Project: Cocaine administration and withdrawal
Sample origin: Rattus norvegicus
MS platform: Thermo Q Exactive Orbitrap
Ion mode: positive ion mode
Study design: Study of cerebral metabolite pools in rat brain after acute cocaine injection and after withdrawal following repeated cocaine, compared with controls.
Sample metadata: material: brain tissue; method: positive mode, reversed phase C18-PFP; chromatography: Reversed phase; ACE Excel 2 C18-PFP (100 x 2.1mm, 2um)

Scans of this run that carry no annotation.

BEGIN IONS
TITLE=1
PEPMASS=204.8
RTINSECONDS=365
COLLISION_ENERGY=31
84.2 6
154.2 5
159.1 6
160.0 10
161.0 85
169.3 10
170.2 28
172.1 5
173.0 9
177.1 5
178.9 19
186.1 35
187.1 100
188.0 8
END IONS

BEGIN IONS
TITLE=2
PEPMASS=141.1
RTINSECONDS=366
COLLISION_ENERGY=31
58.1 5
82.1 2
84.1 79
85.1 26
95.2 2
97.0 39
98.0 2
109.0 100
121.2 1
122.2 1
123.1 5
124.2 2
127.0 23
141.1 7
END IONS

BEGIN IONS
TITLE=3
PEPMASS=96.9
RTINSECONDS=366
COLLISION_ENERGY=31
55.2 49
69.2 100
79.1 80
END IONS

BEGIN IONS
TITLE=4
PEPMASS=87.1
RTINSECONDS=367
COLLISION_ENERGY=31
55.1 100
56.0 1
57.2 8
59.3 2
69.2 69
87.1 1
END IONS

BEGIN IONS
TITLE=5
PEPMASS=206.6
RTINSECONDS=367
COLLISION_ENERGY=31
145.1 4
151.1 8
161.1 8
162.0 5
162.9 8
171.1 7
173.9 100
175.0 8
177.0 9
179.2 11
188.1 41
189.0 32
191.1 31
191.9 11
END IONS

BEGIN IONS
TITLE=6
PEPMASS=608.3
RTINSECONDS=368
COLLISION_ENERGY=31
323.3 83
324.4 11
340.7 6
557.2 3
558.4 5
559.5 17
572.8 3
573.6 6
574.6 4
575.4 5
588.6 6
589.4 30
590.2 56
591.2 100
END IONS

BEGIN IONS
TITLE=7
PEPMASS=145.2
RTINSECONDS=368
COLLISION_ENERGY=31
85.1 100
86.1 6
99.1 1
101.0 4
103.2 5
127.1 44
END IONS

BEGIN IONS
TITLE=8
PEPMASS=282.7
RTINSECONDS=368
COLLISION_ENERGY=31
153.0 40
163.3 7
171.1 8
223.0 11
237.1 14
239.1 12
247.4 16
250.0 32
251.1 44
254.1 7
264.1 22
265.1 100
266.1 11
267.0 10
END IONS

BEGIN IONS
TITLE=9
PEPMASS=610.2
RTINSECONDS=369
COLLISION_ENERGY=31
311.3 5
323.3 8
324.3 7
325.3 4
337.3 4
355.1 4
559.6 2
560.5 4
573.5 8
574.5 9
577.3 4
591.3 91
592.3 100
593.5 3
END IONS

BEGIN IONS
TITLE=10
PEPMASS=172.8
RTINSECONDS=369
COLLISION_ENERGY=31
141.1 100
158.8 1
END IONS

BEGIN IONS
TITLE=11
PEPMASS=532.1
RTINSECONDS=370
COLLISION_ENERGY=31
377.2 21
390.9 13
468.7 15
471.0 18
483.3 13
485.1 21
487.2 17
499.2 73
500.2 25
503.2 48
513.2 53
514.3 42
515.1 100
517.0 14
END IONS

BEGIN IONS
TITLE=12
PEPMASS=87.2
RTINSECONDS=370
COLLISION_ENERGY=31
55.1 100
56.2 2
57.2 10
69.2 49
END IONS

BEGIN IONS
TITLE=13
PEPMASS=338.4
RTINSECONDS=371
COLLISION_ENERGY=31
135.2 4
149.2 5
163.2 6
177.3 5
184.2 5
212.2 7
226.3 7
240.3 7
254.2 8
268.3 6
282.2 6
303.3 71
321.2 100
322.3 4
END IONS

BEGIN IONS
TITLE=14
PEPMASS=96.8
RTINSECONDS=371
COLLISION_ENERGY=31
55.2 100
69.3 9
79.2 71
END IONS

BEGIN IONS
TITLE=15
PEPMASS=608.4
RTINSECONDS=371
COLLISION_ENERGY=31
311.2 2
337.3 2
551.1 1
558.4 2
559.5 11
561.2 1
573.5 10
574.7 2
575.4 2
576.3 1
589.5 6
590.4 42
591.2 100
592.1 1
END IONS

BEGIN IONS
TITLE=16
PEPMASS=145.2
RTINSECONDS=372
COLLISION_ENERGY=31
85.1 100
86.2 7
99.1 1
101.1 4
103.1 4
127.0 41
END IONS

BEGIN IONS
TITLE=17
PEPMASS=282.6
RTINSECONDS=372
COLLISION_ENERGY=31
153.1 100
223.2 9
236.1 8
237.1 14
239.2 15
247.2 14
250.0 30
251.1 38
254.1 9
255.1 10
264.0 26
265.0 88
266.0 9
267.0 13
END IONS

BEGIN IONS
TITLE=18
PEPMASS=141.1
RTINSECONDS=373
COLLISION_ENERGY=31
58.2 3
84.1 53
85.1 16
97.0 11
109.0 100
121.1 1
122.1 3
123.1 3
127.1 23
141.2 5
END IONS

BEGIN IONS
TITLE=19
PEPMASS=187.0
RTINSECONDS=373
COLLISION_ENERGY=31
111.1 24
123.2 17
126.0 11
127.2 13
129.2 51
141.1 14
143.2 14
151.1 13
154.4 36
155.1 65
159.2 11
168.1 37
169.1 100
170.2 28
END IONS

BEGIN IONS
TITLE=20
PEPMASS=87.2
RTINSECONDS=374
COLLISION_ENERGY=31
55.1 100
57.1 9
59.1 2
69.1 54
END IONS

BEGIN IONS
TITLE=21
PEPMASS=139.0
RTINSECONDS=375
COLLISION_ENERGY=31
107.1 65
121.0 100
125.0 11
139.0 12
END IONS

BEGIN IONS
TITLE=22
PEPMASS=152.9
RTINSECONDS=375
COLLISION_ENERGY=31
107.1 2
121.1 100
125.1 1
135.1 6
136.1 1
139.0 22
END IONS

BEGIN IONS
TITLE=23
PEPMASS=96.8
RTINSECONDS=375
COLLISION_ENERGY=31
55.2 100
67.2 19
69.2 87
79.1 8
END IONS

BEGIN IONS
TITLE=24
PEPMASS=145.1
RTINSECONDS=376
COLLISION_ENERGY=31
85.1 100
86.1 6
99.2 5
101.1 4
103.1 5
127.1 60
END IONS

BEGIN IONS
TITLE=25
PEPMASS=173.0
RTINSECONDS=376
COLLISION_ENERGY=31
140.1 8
141.1 100
159.0 1
END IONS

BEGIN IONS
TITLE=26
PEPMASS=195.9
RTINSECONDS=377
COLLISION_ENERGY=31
154.1 1
163.9 100
178.1 1
END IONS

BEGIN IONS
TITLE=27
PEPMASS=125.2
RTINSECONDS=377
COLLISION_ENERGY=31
93.1 7
107.1 100
125.1 6
END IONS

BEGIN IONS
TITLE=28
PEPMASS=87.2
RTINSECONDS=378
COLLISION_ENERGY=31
55.1 35
57.2 5
59.1 1
69.1 100
70.1 1
END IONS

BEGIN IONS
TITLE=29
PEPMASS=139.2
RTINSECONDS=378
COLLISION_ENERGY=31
83.1 1
93.1 1
95.1 1
107.1 59
121.1 100
125.0 11
139.0 11
END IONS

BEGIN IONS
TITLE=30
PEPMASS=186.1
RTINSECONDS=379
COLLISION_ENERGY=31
110.1 100
111.2 7
126.1 11
139.1 11
140.1 10
143.1 7
153.1 9
154.0 50
155.1 7
157.1 13
158.1 8
167.1 66
168.1 36
169.1 28
END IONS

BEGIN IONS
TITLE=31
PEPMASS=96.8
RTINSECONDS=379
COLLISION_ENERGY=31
55.4 46
56.2 4
67.5 14
68.4 25
69.1 100
79.1 59
97.1 24
END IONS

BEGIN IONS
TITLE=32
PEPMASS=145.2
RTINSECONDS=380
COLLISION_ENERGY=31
85.1 75
86.1 5
98.2 1
99.2 19
103.2 3
127.1 100
128.2 2
END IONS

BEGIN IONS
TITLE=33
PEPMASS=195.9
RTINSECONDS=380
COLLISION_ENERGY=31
164.0 100
181.7 1
END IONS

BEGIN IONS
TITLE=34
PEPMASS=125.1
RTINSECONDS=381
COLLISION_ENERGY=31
93.1 11
107.1 100
125.0 10
END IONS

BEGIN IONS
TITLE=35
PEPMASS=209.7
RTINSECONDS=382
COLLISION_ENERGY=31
139.1 36
163.0 34
164.0 15
166.0 9
167.1 34
177.1 29
177.9 100
179.1 9
180.0 15
181.1 8
182.1 22
191.1 22
192.0 36
193.1 7
END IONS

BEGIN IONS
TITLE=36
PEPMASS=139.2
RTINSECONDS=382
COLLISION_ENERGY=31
81.1 1
83.1 3
93.2 2
95.1 3
107.1 50
110.2 1
111.1 1
121.1 100
122.1 1
125.1 10
139.0 10
END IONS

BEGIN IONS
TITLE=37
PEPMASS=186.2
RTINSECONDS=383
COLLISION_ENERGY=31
110.1 100
111.1 9
126.1 16
139.1 12
140.2 11
143.0 10
149.1 8
154.0 32
155.0 7
157.1 18
167.1 80
168.2 51
169.1 46
170.0 20
END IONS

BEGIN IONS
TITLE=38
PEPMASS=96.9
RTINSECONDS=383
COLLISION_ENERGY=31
55.2 56
56.3 4
68.1 14
69.1 100
70.3 18
78.3 7
79.2 67
END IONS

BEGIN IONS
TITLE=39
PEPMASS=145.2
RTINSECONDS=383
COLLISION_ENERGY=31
85.1 67
86.1 5
98.3 2
99.1 19
101.1 1
103.2 3
127.1 100
128.1 1
END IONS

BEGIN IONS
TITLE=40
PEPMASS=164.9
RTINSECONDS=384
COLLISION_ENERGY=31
105.1 1
118.0 24
119.0 2
123.2 1
132.0 100
133.0 79
134.0 56
135.0 3
136.1 1
146.1 1
147.1 1
149.9 5
151.0 2
END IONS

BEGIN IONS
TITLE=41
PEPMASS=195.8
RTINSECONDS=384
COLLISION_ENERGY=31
164.0 100
END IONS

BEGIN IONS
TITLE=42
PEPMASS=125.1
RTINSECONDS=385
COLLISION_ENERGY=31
93.2 10
107.1 100
111.1 1
125.0 9
END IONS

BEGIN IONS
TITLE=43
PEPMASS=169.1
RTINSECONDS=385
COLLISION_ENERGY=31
107.1 7
109.2 5
123.2 14
125.1 3
126.1 4
136.0 3
137.0 48
140.2 8
141.2 47
142.1 2
150.2 14
151.1 100
152.2 10
154.8 2
END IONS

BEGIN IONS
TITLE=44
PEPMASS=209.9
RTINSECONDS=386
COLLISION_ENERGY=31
139.1 7
163.0 11
164.0 8
166.0 2
167.0 9
177.9 100
179.3 3
180.1 3
181.0 2
182.1 5
191.1 5
192.1 6
193.1 1
195.5 3
END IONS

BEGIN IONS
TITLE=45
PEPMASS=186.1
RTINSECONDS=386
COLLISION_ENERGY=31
110.1 100
111.2 10
123.1 10
126.1 15
139.1 24
140.1 16
143.0 11
153.0 11
153.9 32
157.2 23
167.1 100
168.1 55
169.1 64
170.1 43
END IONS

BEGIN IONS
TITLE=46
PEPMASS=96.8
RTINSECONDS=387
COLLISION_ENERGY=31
55.3 34
68.0 8
69.2 69
78.2 12
79.1 100
97.1 5
END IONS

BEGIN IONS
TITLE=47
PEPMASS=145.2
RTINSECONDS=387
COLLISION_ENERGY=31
85.1 47
86.2 3
98.3 2
99.1 23
101.1 1
103.1 2
127.0 100
128.1 1
END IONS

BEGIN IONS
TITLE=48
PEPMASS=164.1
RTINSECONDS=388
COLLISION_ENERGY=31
89.1 3
105.1 2
107.1 10
117.3 2
118.0 22
119.0 2
131.9 100
133.2 3
134.0 65
135.0 2
136.1 1
145.1 3
146.1 3
149.9 6
END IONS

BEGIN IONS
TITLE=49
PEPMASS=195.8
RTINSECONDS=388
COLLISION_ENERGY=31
163.9 100
181.7 1
END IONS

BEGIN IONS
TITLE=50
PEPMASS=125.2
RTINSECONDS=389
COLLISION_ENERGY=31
93.1 11
107.0 100
125.1 10
END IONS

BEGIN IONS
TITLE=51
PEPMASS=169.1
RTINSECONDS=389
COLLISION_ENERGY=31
107.1 6
109.2 4
122.2 3
123.2 18
124.1 2
125.1 3
126.1 3
136.1 3
137.0 34
140.2 7
141.1 45
149.2 2
151.0 100
152.1 8
END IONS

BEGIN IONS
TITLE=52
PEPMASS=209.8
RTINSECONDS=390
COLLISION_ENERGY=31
139.1 7
153.0 2
163.1 14
164.0 7
167.1 7
177.9 100
179.3 2
180.0 3
181.0 2
182.1 5
191.1 5
192.1 6
193.1 2
195.6 3
END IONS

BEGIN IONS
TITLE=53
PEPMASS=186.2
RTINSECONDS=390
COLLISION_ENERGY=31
110.1 90
111.2 13
123.1 15
139.1 17
140.2 19
141.1 13
143.1 20
153.2 18
154.0 30
157.1 26
167.0 100
168.2 68
169.1 94
170.1 73
END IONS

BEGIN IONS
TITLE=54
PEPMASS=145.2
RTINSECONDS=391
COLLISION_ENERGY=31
84.1 1
85.1 45
86.2 3
98.3 2
99.1 24
101.1 1
103.1 2
127.0 100
128.1 2
END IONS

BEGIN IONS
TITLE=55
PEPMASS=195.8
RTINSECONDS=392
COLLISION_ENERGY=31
163.9 100
181.8 1
END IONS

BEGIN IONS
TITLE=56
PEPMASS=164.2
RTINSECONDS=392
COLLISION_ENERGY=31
89.1 2
105.0 1
107.1 9
118.0 24
119.0 2
132.0 100
133.9 65
135.1 2
136.1 1
145.1 3
146.1 3
147.1 1
149.8 5
END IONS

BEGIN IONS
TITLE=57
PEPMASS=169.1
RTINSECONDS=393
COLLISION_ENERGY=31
107.1 8
109.2 5
122.1 2
123.2 17
125.1 3
126.1 2
133.2 2
137.0 29
140.2 6
141.2 46
149.0 2
150.3 17
151.1 100
152.1 6
END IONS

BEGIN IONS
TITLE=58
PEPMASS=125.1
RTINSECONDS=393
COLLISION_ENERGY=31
93.1 11
97.1 1
107.1 100
108.1 1
125.0 10
END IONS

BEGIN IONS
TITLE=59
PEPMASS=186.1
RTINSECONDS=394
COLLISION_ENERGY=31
110.1 97
111.2 11
120.0 14
123.1 15
126.2 12
139.1 20
140.1 15
143.0 17
154.0 22
157.0 25
167.1 100
168.1 54
169.0 87
170.1 86
END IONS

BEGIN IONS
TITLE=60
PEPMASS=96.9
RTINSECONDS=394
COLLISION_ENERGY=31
55.3 6
69.1 14
79.0 100
79.6 2
97.2 2
END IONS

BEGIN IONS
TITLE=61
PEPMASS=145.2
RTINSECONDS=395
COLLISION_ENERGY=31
85.1 41
86.2 3
98.3 2
99.1 21
102.0 1
103.2 2
127.1 100
128.0 1
END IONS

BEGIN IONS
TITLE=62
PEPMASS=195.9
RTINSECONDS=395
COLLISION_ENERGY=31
164.1 100
END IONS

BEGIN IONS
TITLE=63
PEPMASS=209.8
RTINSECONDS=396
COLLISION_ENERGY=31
139.1 6
153.1 1
163.0 11
164.0 7
166.2 2
167.1 7
177.9 100
179.2 1
180.0 3
181.1 2
182.0 2
191.1 5
192.0 5
195.3 1
END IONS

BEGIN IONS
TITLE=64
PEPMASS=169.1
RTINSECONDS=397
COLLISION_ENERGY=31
107.1 8
109.1 6
122.1 2
123.1 17
124.1 2
125.1 2
126.2 4
137.0 21
140.1 5
141.1 40
148.9 4
150.3 12
151.1 100
152.1 7
END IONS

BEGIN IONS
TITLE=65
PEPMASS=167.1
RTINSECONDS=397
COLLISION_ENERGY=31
105.2 4
107.1 5
120.0 25
121.2 39
123.1 9
125.1 5
134.0 8
135.0 100
138.1 11
139.1 17
148.1 7
149.1 45
150.1 8
152.8 5
END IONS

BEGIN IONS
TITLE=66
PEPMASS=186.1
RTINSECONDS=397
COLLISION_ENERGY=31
104.2 10
110.2 85
120.1 13
123.2 16
139.1 16
140.1 16
142.9 26
151.1 9
154.0 18
157.2 20
167.1 93
168.2 53
169.1 67
170.0 100
END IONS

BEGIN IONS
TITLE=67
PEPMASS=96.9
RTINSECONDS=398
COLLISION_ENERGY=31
55.3 4
69.3 7
79.1 100
88.1 1
97.2 1
END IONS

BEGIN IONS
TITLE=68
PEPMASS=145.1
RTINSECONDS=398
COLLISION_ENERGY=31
85.1 47
86.2 4
98.2 2
99.1 24
102.0 1
103.1 3
127.0 100
128.1 2
END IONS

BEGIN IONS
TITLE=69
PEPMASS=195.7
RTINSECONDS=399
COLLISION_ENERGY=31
154.2 1
163.9 100
177.1 2
178.0 2
181.6 2
END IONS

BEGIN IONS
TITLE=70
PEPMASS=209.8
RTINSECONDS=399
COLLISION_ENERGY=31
139.2 5
163.1 13
164.1 7
166.1 1
167.1 6
177.9 100
179.1 1
180.0 3
181.1 1
182.1 2
191.1 3
192.1 4
195.2 2
END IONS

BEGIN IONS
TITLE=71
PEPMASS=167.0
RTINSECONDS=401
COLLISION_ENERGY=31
107.2 8
120.1 32
121.1 58
123.2 14
124.2 7
125.1 7
134.0 12
135.0 100
136.1 7
138.2 17
139.1 21
148.1 14
149.1 62
150.0 9
END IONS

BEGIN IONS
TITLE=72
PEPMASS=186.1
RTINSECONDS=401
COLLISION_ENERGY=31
95.1 11
104.2 10
110.1 69
120.0 13
123.1 11
139.1 17
143.1 18
151.0 10
154.0 13
157.0 18
167.1 69
168.1 37
169.0 68
170.1 100
END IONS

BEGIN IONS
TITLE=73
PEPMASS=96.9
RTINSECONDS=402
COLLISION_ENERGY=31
55.2 4
69.2 9
79.1 100
97.2 3
END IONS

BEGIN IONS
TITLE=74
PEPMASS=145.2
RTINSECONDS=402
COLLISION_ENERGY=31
85.1 46
86.2 3
98.4 3
99.1 24
102.2 1
103.2 2
127.1 100
END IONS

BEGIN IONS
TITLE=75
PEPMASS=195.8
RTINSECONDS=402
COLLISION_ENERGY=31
164.0 100
177.1 2
178.1 2
181.8 2
END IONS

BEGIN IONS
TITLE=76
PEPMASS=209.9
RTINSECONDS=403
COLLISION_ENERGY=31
139.1 6
163.0 12
164.1 7
166.2 1
167.2 6
177.9 100
179.9 2
181.2 2
182.0 2
191.1 4
192.1 4
193.1 1
195.6 2
END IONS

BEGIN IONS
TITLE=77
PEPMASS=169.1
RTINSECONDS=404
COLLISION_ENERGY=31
107.2 7
109.1 6
122.3 3
123.2 13
124.2 2
125.1 2
126.1 3
137.0 10
140.2 7
141.1 50
149.0 3
150.2 14
151.1 100
152.1 6
END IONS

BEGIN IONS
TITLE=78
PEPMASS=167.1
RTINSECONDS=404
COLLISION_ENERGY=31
107.2 9
120.1 39
121.2 69
123.1 11
124.1 8
125.1 6
135.0 100
138.1 19
139.1 27
140.2 6
148.1 13
149.0 75
150.0 11
152.8 6
END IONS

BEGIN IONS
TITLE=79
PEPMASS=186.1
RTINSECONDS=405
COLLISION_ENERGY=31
95.1 9
104.1 9
110.1 69
120.1 13
123.1 15
139.1 15
140.1 11
143.1 16
151.1 13
157.1 18
167.1 80
168.2 42
169.0 64
170.0 100
END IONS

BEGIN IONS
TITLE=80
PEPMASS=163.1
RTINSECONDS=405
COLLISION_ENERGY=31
89.1 18
101.2 4
107.1 60
115.9 4
117.1 12
118.1 20
119.1 5
130.0 8
131.1 14
132.0 100
134.0 58
144.0 4
145.1 19
150.0 5
END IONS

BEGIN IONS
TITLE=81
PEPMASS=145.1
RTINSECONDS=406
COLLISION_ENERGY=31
85.1 48
86.1 4
98.3 2
99.1 24
102.0 1
103.1 2
127.0 100
END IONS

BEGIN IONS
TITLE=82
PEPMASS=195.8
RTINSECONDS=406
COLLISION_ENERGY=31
149.1 1
151.1 2
154.2 1
164.0 100
167.1 1
168.1 1
177.2 3
178.1 3
179.0 1
181.9 1
END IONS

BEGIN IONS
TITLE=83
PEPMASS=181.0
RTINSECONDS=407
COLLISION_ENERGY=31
121.2 1
123.2 2
133.1 64
134.1 100
135.1 23
138.2 2
149.0 77
151.0 2
152.1 11
153.2 4
161.0 3
162.0 13
163.0 26
164.1 2
END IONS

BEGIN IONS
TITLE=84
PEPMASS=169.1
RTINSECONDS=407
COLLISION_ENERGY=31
107.1 6
109.2 6
122.3 3
123.2 14
125.1 2
126.0 2
127.1 2
137.1 6
140.2 7
141.1 48
149.2 2
150.2 15
151.1 100
152.1 6
END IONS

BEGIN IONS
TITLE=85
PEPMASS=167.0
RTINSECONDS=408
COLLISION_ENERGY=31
105.1 11
107.1 14
120.1 72
121.1 94
123.1 18
124.0 11
125.2 14
134.0 13
135.1 82
138.1 39
139.1 40
148.2 24
149.1 100
150.1 10
END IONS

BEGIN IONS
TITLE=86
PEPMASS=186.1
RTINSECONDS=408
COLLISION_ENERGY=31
95.1 8
104.1 10
110.1 58
120.1 13
123.1 13
139.1 15
140.2 12
143.2 13
157.1 18
158.1 8
167.1 70
168.2 39
169.1 55
170.0 100
END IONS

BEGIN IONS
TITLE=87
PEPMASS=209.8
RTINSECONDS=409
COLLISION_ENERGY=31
139.0 7
149.0 1
163.0 14
164.1 7
166.1 1
167.1 8
177.9 100
180.0 2
181.1 2
182.0 3
191.1 4
192.1 6
193.1 1
195.6 2
END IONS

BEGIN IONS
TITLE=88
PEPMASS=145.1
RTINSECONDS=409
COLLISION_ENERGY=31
84.1 1
85.1 49
86.2 4
98.3 3
99.1 23
102.1 1
103.1 3
117.1 1
127.0 100
128.0 2
END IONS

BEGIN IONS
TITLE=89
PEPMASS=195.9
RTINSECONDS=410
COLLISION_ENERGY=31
133.4 1
137.2 1
149.1 2
150.1 1
151.1 3
152.1 1
154.1 2
163.2 8
164.0 100
168.1 2
177.0 4
178.0 6
179.1 2
181.9 1
END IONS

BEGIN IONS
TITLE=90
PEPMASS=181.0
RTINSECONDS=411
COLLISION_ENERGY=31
121.2 2
123.1 2
133.1 64
134.1 100
135.1 23
138.2 2
149.0 57
151.0 2
152.1 12
153.1 4
161.1 2
162.1 12
163.1 27
164.0 3
END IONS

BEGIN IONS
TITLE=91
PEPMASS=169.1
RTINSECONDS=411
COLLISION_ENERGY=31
107.1 7
109.2 7
122.0 4
123.1 17
125.2 3
127.1 2
133.2 3
137.1 7
140.1 5
141.1 54
149.3 2
150.3 20
151.1 100
152.2 6
END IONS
